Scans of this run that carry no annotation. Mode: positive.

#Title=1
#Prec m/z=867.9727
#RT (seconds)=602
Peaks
88.1119  53.4
89.1139  16.4
523.4662  25.5
523.4780  34.0
562.7779  23.5
564.7693  17.7
564.7966  100.0
565.8033  75.7
573.4844  35.6
593.5266  12.1
599.5076  24.2
611.8855  78.8
612.8832  18.4
851.7390  28.9

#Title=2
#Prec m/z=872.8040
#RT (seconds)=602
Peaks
572.4756  15.7
573.4839  39.5
574.4911  68.3
575.4967  97.9
576.5063  58.2
577.5097  61.1
597.4892  13.2
598.4908  48.4
599.4965  71.0
600.5059  27.7
601.5110  39.6
603.5258  9.6
837.7249  13.9
855.7351  100.0

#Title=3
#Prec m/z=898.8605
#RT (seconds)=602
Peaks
261.2214  3.5
263.2349  4.2
508.5803  21.1
597.4870  11.8
598.4902  37.5
599.4971  64.6
600.5049  83.4
601.5085  93.0
602.5218  38.7
603.5238  40.1
863.7385  12.7
880.7446  3.8
881.7483  100.0
895.8973  5.1

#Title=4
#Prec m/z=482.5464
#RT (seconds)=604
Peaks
244.2624  27.6
310.3454  79.1
311.3567  10.4
312.3613  37.0
328.3576  100.0
438.5008  6.2
480.9879  4.5

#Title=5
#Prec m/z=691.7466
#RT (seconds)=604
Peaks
301.1415  29.7
394.3966  3.3
413.2659  100.0
604.6398  20.7
604.6697  9.5

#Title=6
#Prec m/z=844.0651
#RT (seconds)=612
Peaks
184.0855  35.7
547.4600  100.0
547.4914  30.8
573.4871  78.7
577.4995  31.6

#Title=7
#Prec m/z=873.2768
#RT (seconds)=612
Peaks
263.2370  5.4
573.4869  51.3
574.4918  15.4
575.5015  100.0
576.5056  31.9
577.5174  16.7
578.5222  5.4
599.5021  71.4
600.5071  24.7
601.5177  41.0
602.5228  13.4
837.7332  3.9
855.7431  28.7
856.7463  19.9

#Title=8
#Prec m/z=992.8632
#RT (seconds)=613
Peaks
88.1132  11.7
111.0922  1.3
989.6803  0.8
992.8611  100.0

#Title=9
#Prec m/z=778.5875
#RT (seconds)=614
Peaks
116.1434  22.8
221.0450  2.1
473.3242  8.5
533.4999  2.6
561.5374  1.3
648.7043  18.4
713.5652  3.0
725.6091  3.0
743.5994  7.6
743.6288  9.0
778.5897  100.0

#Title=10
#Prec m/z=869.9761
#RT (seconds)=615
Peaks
184.0701  11.6
572.4890  30.7
573.4897  41.0
581.5057  20.7
599.4885  89.1
852.7399  100.0
855.7535  50.1

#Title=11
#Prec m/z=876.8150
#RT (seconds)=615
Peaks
574.4884  14.0
575.4981  32.3
576.5003  55.4
577.5081  100.0
578.5168  93.4
579.5207  68.8
580.5431  12.7
600.5009  16.7
601.5092  43.9
602.5155  68.4
603.5166  59.0
604.5323  29.2
691.6439  23.3
859.7599  91.0

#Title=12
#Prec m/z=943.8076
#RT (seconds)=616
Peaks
88.1130  100.0
89.1161  11.4
601.5278  4.3
639.4915  5.8
661.4317  4.0
856.7265  4.9

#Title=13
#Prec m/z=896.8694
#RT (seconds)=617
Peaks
293.2264  3.9
311.2337  8.6
313.2720  5.6
551.5029  100.0
575.5001  11.8
597.4867  4.2
599.5051  16.4
601.5199  4.4
623.5030  56.0
879.7446  24.8

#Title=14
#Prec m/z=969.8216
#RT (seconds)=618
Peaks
88.1126  100.0
89.0737  4.7
89.1150  11.1
827.6965  7.1
903.7290  7.8
910.7528  4.9

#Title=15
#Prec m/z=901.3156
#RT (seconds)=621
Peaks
577.5157  5.3
578.5215  16.5
579.5262  14.9
596.8602  4.7
600.5056  13.2
601.5158  100.0
602.5212  52.3
603.5300  51.9
604.5350  19.6
626.5203  5.0
627.5308  6.0
883.7684  21.7
884.7737  11.2
901.3204  11.7

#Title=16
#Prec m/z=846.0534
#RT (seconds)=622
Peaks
184.0719  29.1
536.6002  70.4
536.6288  61.1
537.6125  15.3
548.4715  61.7
549.4686  15.5
573.4857  23.7
575.5062  100.0
661.5912  8.5
661.6411  50.9

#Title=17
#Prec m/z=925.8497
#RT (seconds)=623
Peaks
287.2375  7.8
339.2865  9.9
577.5173  6.2
578.5180  11.2
602.5190  9.3
603.5328  59.4
604.5381  100.0
624.5021  7.5
625.5182  24.0
626.5214  52.4
627.5349  5.7
628.5341  13.5
652.5355  13.1
908.7750  54.8

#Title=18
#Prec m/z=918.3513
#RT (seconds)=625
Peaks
612.8848  24.0
613.8898  100.0
614.8964  24.1
918.3505  93.4

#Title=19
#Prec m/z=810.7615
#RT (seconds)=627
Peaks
184.0712  7.5
264.2703  4.3
509.4275  1.9
523.4604  8.5
523.4822  5.5
537.4880  53.4
551.5122  31.8
565.5067  3.7
565.5340  2.9
630.6025  5.2
630.6235  8.0
648.6492  1.6
792.6730  12.9
810.7532  100.0

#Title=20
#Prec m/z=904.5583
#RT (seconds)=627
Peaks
600.5029  4.3
601.5085  12.2
602.5151  40.8
603.5227  70.3
604.5305  100.0
605.5348  85.9
606.5430  51.0
607.5502  23.5
886.7831  6.6
887.7881  25.5

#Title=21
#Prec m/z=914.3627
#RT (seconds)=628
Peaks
608.8593  7.1
609.8652  87.0
610.8691  100.0
611.8760  74.3
612.8826  40.9
613.8900  15.0
905.7620  3.7

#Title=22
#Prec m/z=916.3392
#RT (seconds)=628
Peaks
610.8663  5.7
611.8774  46.4
612.8839  42.1
613.8901  17.0
614.8929  1.8
916.3383  100.0

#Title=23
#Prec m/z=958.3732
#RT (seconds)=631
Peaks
59.0619  3.2
88.1132  5.6
102.1278  3.5
603.5496  2.2
626.5056  3.3
675.5331  4.1
676.5430  1.5
856.7390  1.6
955.7381  2.5
958.3745  100.0

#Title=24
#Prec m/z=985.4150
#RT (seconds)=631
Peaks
88.1133  13.0
102.1287  13.4
103.1248  1.1
184.0706  2.7
283.0440  1.5
356.0766  1.3
985.4133  100.0

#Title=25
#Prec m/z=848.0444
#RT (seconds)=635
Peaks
549.4872  51.0
550.4915  100.0
551.5062  40.0
573.5115  23.6
574.4896  50.9
575.5026  71.8
576.4943  70.4
576.5179  12.9
577.5315  51.7
601.5016  13.2
662.5872  27.7
662.6241  25.4
760.8447  19.8
830.7525  41.3

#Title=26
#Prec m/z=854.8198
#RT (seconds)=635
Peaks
550.4869  4.6
551.5018  5.5
552.5033  9.4
553.5090  30.3
554.5154  36.3
555.5170  19.0
577.5104  5.3
578.5172  28.9
579.5255  62.6
580.5251  100.0
581.5274  60.5
837.7707  3.8
852.0419  3.8

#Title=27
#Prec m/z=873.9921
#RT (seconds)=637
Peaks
184.0752  44.0
573.4845  21.6
574.4889  49.0
575.5030  100.0
576.5070  98.4
599.4969  18.2
600.5061  63.5
601.5212  40.0
602.5208  46.9
603.5367  16.3
688.6214  13.9
689.6417  17.2
838.7278  11.5
856.7439  40.1

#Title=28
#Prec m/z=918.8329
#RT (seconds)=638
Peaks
59.0627  4.7
612.8897  2.7
613.8904  39.0
614.8937  12.3
907.7726  1.4
918.8327  100.0

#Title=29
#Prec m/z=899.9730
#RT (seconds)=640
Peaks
339.2883  3.3
577.5184  4.1
578.5220  4.2
599.5021  35.1
600.5088  76.3
601.5180  67.7
602.5217  100.0
603.5308  18.7
604.5319  9.4
617.5458  3.4
864.7542  4.8
882.7656  49.0
883.7832  3.9

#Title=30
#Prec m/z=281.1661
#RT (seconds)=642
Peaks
121.0286  5.2
122.0317  4.7
149.0238  58.7
150.0260  91.0
151.0281  100.0
205.0862  3.9
206.0876  7.6
207.0935  18.6
281.1668  22.6

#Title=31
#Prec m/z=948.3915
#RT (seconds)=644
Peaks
88.1140  7.3
327.2122  3.9
611.8697  8.8
611.9037  2.9
612.8834  17.0
613.8832  2.4
643.9352  22.1
644.9335  16.7
644.9667  4.0
645.9351  5.6
645.9774  4.5
933.7675  7.5
933.8068  7.6
948.4011  100.0

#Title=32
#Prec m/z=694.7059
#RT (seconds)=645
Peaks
281.2859  3.9
319.3306  2.6
323.3270  9.3
337.3478  8.3
338.3794  5.0
379.3923  12.7
579.5325  82.3
606.6456  5.7
676.6982  35.1
694.7043  100.0

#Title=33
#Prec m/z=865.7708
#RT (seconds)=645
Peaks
551.5085  4.8
552.5084  6.1
563.5053  6.0
564.5131  15.7
565.5203  36.2
566.5241  63.4
577.5170  38.1
578.5230  78.7
579.5352  4.0
580.5439  6.1
591.5396  39.1
592.5334  100.0
594.5557  4.2
605.5510  7.7

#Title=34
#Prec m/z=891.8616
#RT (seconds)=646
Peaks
576.5073  6.9
577.5175  10.2
578.5225  19.8
589.5185  11.9
590.5186  22.7
591.5342  53.6
592.5377  100.0
593.5493  9.7
594.5520  15.7
603.5325  28.7
604.5377  65.1
606.5530  9.9
617.5472  10.7
618.5494  29.6

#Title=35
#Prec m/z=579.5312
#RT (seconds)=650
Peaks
301.1401  31.5
564.6410  2.0
579.5340  100.0

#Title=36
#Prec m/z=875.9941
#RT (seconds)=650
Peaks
575.5003  53.2
576.5055  100.0
577.5134  43.1
578.5211  78.5
579.5319  3.6
580.5314  4.1
601.5185  44.1
602.5204  98.7
603.5201  4.1
603.5417  7.2
604.5347  16.3
690.6490  27.5
858.7574  19.8

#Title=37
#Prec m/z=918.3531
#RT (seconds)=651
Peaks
612.8849  19.2
613.8899  96.9
614.8962  19.8
918.3491  100.0

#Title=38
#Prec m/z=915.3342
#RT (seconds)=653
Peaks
609.8666  3.3
610.8728  35.9
611.8796  38.1
612.8840  23.3
613.8895  9.3
614.8975  1.2
915.3331  100.0

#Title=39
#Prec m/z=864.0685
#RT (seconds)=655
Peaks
563.5400  47.1
564.5432  100.0
566.5488  7.2
576.5081  5.0
577.5206  8.5
578.5211  12.7
589.5499  27.5
590.5570  65.8
592.5715  3.4
603.5322  4.4
604.5312  5.5
846.8000  20.4

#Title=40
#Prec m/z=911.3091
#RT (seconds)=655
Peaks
605.8447  2.9
606.5700  2.1
606.8495  13.1
607.8491  15.1
607.8951  2.0
608.8585  12.4
609.8690  11.7
610.8725  9.5
611.8944  2.6
612.8988  2.2
627.5277  2.1
628.5396  3.7
829.7137  3.4
911.3053  100.0

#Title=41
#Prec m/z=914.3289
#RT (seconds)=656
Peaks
608.8593  2.5
609.8681  25.2
610.8727  31.9
611.8766  22.3
612.8834  12.2
613.8947  3.1
914.3284  100.0

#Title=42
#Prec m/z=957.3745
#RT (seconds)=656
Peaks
601.5122  10.3
629.5538  6.8
630.5459  9.1
631.5587  6.7
655.5554  6.5
657.5770  12.6
658.5913  7.1
659.5911  12.8
871.7985  8.2
872.7908  7.7
937.8088  7.2
939.8209  7.5
940.8255  6.9
957.3616  100.0

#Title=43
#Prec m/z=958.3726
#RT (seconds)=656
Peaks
59.0619  3.3
601.5219  2.4
608.5558  2.4
629.5397  1.5
630.5447  4.0
655.5544  1.8
657.5673  2.8
658.5636  2.2
658.5996  4.4
660.5959  2.1
660.6157  2.2
873.8091  1.6
940.8372  4.2
958.3659  100.0

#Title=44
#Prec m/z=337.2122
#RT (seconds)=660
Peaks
59.0622  100.0
59.0865  3.3
279.0894  4.1
337.2092  39.1

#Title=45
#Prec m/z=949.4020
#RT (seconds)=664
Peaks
605.5377  1.4
611.8691  2.1
612.8698  6.3
612.8986  3.5
613.8780  9.6
644.9402  34.7
645.9282  1.8
645.9498  15.8
649.6243  2.8
949.4073  100.0

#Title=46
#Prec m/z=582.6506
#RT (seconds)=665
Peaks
300.3242  44.6
301.3283  100.0
302.3321  41.4
582.6473  79.3

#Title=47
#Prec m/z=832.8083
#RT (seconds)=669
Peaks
533.5268  4.4
535.5433  40.8
559.5427  33.1
561.5604  6.2
589.5937  1.9
647.5996  2.6
717.6707  3.4
774.8410  1.6
814.8530  1.9
815.6931  1.5
815.8312  2.4
815.8551  2.2
815.8889  1.9
832.8092  100.0

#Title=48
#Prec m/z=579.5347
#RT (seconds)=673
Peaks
301.1408  100.0
579.5350  98.1

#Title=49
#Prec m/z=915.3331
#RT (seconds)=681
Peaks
609.8646  3.0
610.8722  28.6
611.8778  29.4
612.8809  19.0
613.8912  7.2
614.9126  0.9
915.3333  100.0

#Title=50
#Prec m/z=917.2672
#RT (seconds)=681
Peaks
611.8758  8.7
612.8842  100.0
613.8898  59.9
614.8925  6.8
917.2559  5.5

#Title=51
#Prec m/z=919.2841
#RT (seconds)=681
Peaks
591.5718  5.1
612.8870  3.7
613.8906  57.1
614.8944  100.0
615.9020  4.9

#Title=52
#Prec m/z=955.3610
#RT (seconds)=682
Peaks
59.0685  1.5
315.2262  1.7
564.6600  9.0
565.6348  2.3
613.4526  4.1
613.4828  10.4
614.8882  1.8
617.5275  1.8
829.7158  0.7
872.7480  5.8
872.7980  5.8
873.7955  6.3
955.3572  100.0

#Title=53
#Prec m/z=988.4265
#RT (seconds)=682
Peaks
88.1130  7.4
602.5150  1.8
602.5410  2.7
603.5027  3.6
604.5452  2.7
604.5851  1.8
629.5601  2.8
688.6296  22.1
689.6103  4.8
830.7173  3.2
872.7542  3.2
901.0264  1.8
971.9032  2.3
988.4239  100.0

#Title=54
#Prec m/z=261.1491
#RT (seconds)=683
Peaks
98.9752  100.0
200.9195  8.4
242.9760  9.2
261.1480  23.9

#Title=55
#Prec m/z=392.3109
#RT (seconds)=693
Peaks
71.0875  3.2
149.0224  100.0
150.0258  50.7
167.0332  12.6
168.0368  6.5
279.1595  4.0
280.1625  6.6

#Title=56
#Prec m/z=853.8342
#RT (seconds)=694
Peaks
551.4996  27.5
552.5051  48.9
579.5325  47.0
580.5354  100.0

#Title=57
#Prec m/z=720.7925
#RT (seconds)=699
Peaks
184.0803  4.7
579.5013  7.1
579.5391  71.3
579.5709  5.8
605.5501  44.0
720.7919  100.0

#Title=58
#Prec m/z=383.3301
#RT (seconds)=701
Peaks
301.1406  100.0
383.3287  66.9

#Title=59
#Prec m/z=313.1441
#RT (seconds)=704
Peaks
91.0550  72.6
105.0306  10.1
135.1182  4.0
149.0224  100.0
149.1023  4.7
187.0256  8.2
205.0866  24.1
228.0018  5.4
239.0785  4.6
253.2144  3.4
255.0482  5.7
269.0327  10.7
281.2373  5.5
313.1454  49.9

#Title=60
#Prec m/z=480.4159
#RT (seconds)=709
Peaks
88.1124  100.0
89.1161  43.9
90.1206  6.6
167.9929  26.4
339.2861  8.9
339.2960  3.8
372.9764  4.0
409.4332  3.3
419.9934  3.4
462.2531  13.1

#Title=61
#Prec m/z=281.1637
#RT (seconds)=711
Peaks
121.0286  3.2
123.0340  3.2
149.0226  60.1
150.0262  80.3
151.0280  100.0
205.0851  4.1
206.0878  8.7
207.0903  16.1
281.1652  24.1

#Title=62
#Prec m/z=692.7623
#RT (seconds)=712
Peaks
244.2611  3.4
272.2924  2.2
282.3160  3.8
300.3276  1.4
301.1409  14.7
302.1461  9.4
328.3572  1.6
413.2687  30.3
414.2704  47.1
577.5192  23.8
692.7625  100.0

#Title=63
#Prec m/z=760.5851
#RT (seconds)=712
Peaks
124.9997  0.5
184.0731  14.4
760.5814  100.0

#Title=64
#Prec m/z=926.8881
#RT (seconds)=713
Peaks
601.5301  3.5
627.5307  4.1
627.5581  3.4
629.5327  4.8
648.7376  100.0
909.8040  4.8
926.8965  13.0

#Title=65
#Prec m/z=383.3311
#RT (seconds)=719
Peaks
301.1393  100.0
383.3309  97.8

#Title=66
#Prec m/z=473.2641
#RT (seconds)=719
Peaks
59.0616  12.7
128.9531  2.7
211.0033  4.3
249.0523  8.9
357.1479  3.1
361.1956  3.6
412.8823  3.0
413.2672  31.4
413.2897  6.3
414.2639  6.1
417.2538  10.3
455.9555  3.2
456.3926  3.2
473.2658  100.0

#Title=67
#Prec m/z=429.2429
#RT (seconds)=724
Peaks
88.1149  3.0
165.0891  1.8
264.9990  1.8
295.2042  1.9
322.8751  1.9
324.9556  1.9
324.9684  1.7
346.9492  1.5
368.9440  2.1
369.1311  2.1
370.9435  1.6
371.1613  9.1
383.3328  4.5
429.2380  100.0

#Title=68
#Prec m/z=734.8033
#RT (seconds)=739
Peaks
184.0728  10.2
244.2625  3.3
272.2958  1.2
282.3146  2.5
286.3107  1.4
300.3267  1.0
310.3428  0.9
312.3668  0.8
328.3624  1.6
580.6451  0.5
604.6859  0.7
646.7150  0.6
734.8113  100.0

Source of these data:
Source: Mus musculus
Treatment: high-fat diet
Strain: C57BL/6
Material: dorsal root ganglia
Time: 16 weeks of age
Data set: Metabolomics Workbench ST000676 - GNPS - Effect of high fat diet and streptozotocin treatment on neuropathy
